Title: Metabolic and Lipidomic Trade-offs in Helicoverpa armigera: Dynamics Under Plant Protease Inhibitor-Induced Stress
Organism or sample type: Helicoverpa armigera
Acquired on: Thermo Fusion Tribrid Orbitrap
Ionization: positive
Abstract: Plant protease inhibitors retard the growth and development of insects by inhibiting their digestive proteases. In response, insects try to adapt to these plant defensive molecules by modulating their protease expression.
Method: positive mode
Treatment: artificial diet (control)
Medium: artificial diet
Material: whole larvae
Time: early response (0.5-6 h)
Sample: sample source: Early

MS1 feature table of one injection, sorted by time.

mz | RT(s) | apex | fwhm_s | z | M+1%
740.558 | 710 | 6.9e5 | 17 | 1 | 50
796.077 | 710 | 4.5e5 | 7 | - | -
553.538 | 710 | 3.9e5 | 19 | - | -
754.403 | 710 | 2.8e5 | 9 | - | -
564.535 | 712 | 1.1e6 | 19 | 1 | 36
576.535 | 712 | 9.1e5 | 14 | 1 | 50
708.511 | 712 | 7.1e5 | 10 | - | -
706.496 | 712 | 3.1e5 | 14 | - | -
1161.376 | 712 | 2.1e5 | 7 | - | -
447.117 | 712 | 1.8e5 | 9 | - | -
570.545 | 712 | 1.7e5 | 14 | - | -
1147.865 | 712 | 1.6e5 | 9 | - | -
552.535 | 713 | 6.4e5 | 17 | - | -
452.482 | 713 | 3.5e5 | 20 | - | -
716.577 | 713 | 2.2e5 | 9 | - | -
772.629 | 715 | 8.6e5 | 14 | - | -
781.588 | 715 | 2.7e5 | 10 | - | -
797.590 | 717 | 1.1e6 | 12 | 2 | 93
704.559 | 717 | 6.6e5 | 12 | - | -
760.618 | 717 | 5.8e5 | 17 | - | -
607.390 | 717 | 5.7e5 | 12 | - | -
785.088 | 717 | 4.9e5 | 19 | - | -
796.621 | 717 | 4.4e5 | 24 | 1 | 70
564.507 | 717 | 3.8e5 | 26 | - | -
924.730 | 717 | 2.3e5 | 17 | - | -
584.525 | 718 | 9.0e5 | 8 | - | -
781.088 | 718 | 7.6e5 | 12 | - | -
735.618 | 718 | 5.7e5 | 12 | - | -
786.510 | 718 | 4.2e5 | 24 | - | -
766.619 | 720 | 5.9e5 | 15 | - | -
919.743 | 720 | 5.7e5 | 57 | - | -
425.399 | 720 | 2.4e5 | 13 | - | -
593.514 | 722 | 1.1e6 | 15 | 1 | 38
793.183 | 722 | 8.8e5 | 20 | - | -
780.101 | 722 | 8.3e5 | 17 | - | -
610.184 | 722 | 5.9e5 | 15 | - | -
835.602 | 722 | 5.3e5 | 19 | - | -
794.199 | 722 | 4.6e5 | 17 | - | -
660.577 | 722 | 4.4e5 | 17 | - | -
537.488 | 722 | 4.3e5 | 15 | - | -
